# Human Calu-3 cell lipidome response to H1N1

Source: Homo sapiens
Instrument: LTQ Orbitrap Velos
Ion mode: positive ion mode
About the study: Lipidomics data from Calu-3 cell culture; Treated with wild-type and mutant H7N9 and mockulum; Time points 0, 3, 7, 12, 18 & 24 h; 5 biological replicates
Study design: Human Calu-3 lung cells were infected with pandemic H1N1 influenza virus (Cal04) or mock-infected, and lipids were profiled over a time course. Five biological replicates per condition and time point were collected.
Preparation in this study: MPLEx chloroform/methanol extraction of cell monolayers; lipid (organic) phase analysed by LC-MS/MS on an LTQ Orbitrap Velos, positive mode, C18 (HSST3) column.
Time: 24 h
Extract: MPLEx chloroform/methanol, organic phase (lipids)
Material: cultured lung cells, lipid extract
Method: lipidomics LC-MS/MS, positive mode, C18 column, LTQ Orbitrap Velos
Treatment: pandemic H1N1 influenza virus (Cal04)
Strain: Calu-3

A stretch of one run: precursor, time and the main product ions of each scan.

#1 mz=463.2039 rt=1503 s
[
224.9761[100]
463.2040[46]
461.1874[23]
223.9753[13]
459.1717[7]
208.9813[4]
207.9727[3]
222.9736[2]
235.2024[2]
]

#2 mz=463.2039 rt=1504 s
[
445.2884[100]
461.1925[83]
446.1568[41]
459.1549[25]
460.2646[24]
427.3090[21]
443.3028[20]
401.3881[18]
405.2961[17]
407.1306[16]
419.2743[13]
235.1441[12]
343.2816[10]
344.3084[10]
414.3074[8]
387.1870[8]
263.2682[8]
105.0175[7]
351.2224[7]
417.1656[7]
421.3660[7]
223.1430[7]
164.9591[7]
433.3642[7]
404.4819[6]
333.1976[6]
403.2091[6]
420.3151[6]
]

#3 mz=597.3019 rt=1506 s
[
455.1974[100]
579.5007[37]
580.4839[10]
537.3340[9]
340.3270[8]
387.1520[8]
341.1647[7]
219.1718[7]
561.2687[7]
541.3405[7]
540.6107[6]
339.3656[6]
525.4452[5]
578.8599[5]
310.8947[5]
497.1462[5]
588.3519[4]
213.2524[4]
305.9296[3]
242.1046[3]
383.3091[3]
555.2394[3]
425.1605[3]
168.0976[2]
473.1341[2]
380.3934[2]
559.3340[2]
468.3648[2]
]

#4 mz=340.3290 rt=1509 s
[
322.2549[100]
298.0931[33]
323.2393[32]
296.0503[31]
340.3294[28]
265.2924[24]
137.0430[16]
234.0475[13]
253.1536[13]
281.2226[12]
184.9566[12]
258.2995[11]
309.7949[10]
320.2015[10]
294.2341[9]
186.0786[8]
247.1862[8]
288.2078[8]
264.2144[8]
223.2015[8]
304.2876[7]
151.0319[7]
282.2677[6]
109.1449[6]
235.1935[6]
254.1800[6]
139.1622[6]
113.0741[5]
]

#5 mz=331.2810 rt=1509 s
[
313.3260[100]
98.9832[61]
108.0432[33]
203.1040[31]
175.0130[18]
313.2487[8]
95.0854[6]
121.0992[5]
163.0747[5]
271.2448[5]
106.8975[5]
227.1374[5]
176.9860[5]
310.1610[4]
190.2378[4]
253.1480[3]
98.0158[3]
156.1279[3]
]

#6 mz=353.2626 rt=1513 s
[
335.2607[100]
336.3207[21]
123.0366[15]
293.2131[14]
191.1912[14]
287.3012[13]
334.3878[11]
137.1135[11]
317.3944[11]
156.1403[10]
295.2410[10]
309.3618[8]
239.2300[8]
291.1855[7]
308.2962[6]
109.1299[6]
225.2323[5]
205.1807[5]
289.3152[5]
281.3316[4]
215.7578[4]
263.1985[4]
209.1578[4]
179.1371[4]
282.2297[4]
219.2532[4]
127.1466[4]
320.2940[4]
]

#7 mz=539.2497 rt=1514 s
[
484.2124[100]
159.0078[26]
230.9872[23]
483.2424[15]
159.9948[15]
231.9887[12]
523.3106[12]
254.0535[10]
174.9550[10]
253.0582[8]
522.3170[5]
184.0624[4]
175.9394[3]
327.2499[3]
131.0147[3]
482.3928[2]
]

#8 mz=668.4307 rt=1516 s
[
650.3730[100]
613.3337[34]
623.4766[33]
610.4438[29]
651.5491[26]
637.3647[20]
607.2020[16]
441.3791[15]
592.5293[14]
608.6069[14]
532.5268[13]
390.1729[13]
283.1493[13]
483.2288[12]
308.1324[12]
398.2654[12]
659.5419[11]
412.0645[11]
183.9496[10]
609.4683[10]
605.4480[10]
583.3463[10]
341.8891[9]
312.1786[9]
631.7469[9]
527.5148[9]
372.3531[8]
517.3531[7]
]

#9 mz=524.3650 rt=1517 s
[
506.3712[100]
184.0244[98]
469.1221[34]
507.4051[17]
464.3187[10]
479.2480[3]
466.3248[3]
352.3502[3]
489.3999[2]
339.3145[2]
]

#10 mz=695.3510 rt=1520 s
[
506.3459[100]
438.2117[45]
505.3437[36]
184.0714[32]
437.2104[30]
211.0919[23]
557.4316[19]
507.3506[19]
227.1248[8]
275.2798[8]
484.3717[8]
192.1167[8]
612.3040[7]
488.0223[7]
212.0946[7]
273.7081[7]
379.0973[7]
415.3428[7]
571.1000[7]
231.1142[7]
449.9752[6]
358.3434[6]
148.1467[6]
447.8885[6]
420.3765[6]
129.9017[6]
615.2784[6]
]

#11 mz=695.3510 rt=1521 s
[
506.4417[100]
677.4794[48]
507.4407[38]
438.2542[35]
637.3164[25]
437.3109[24]
505.4215[23]
676.6496[16]
184.1181[16]
635.4474[14]
659.3558[13]
557.5486[12]
520.4969[11]
439.2664[10]
610.0645[10]
579.5206[8]
678.4860[8]
621.4379[7]
508.4988[7]
417.2653[7]
653.3243[6]
650.9357[6]
672.9400[6]
613.5309[6]
539.5519[6]
607.1407[6]
482.4215[6]
636.6885[5]
]

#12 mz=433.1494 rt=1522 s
[
320.8794[100]
322.8716[69]
235.1051[41]
377.0514[19]
210.9058[9]
131.0080[9]
318.9124[8]
208.8668[6]
335.1000[5]
415.2723[5]
279.0567[4]
313.1638[3]
311.1660[3]
416.2492[3]
373.1143[2]
212.9782[2]
]
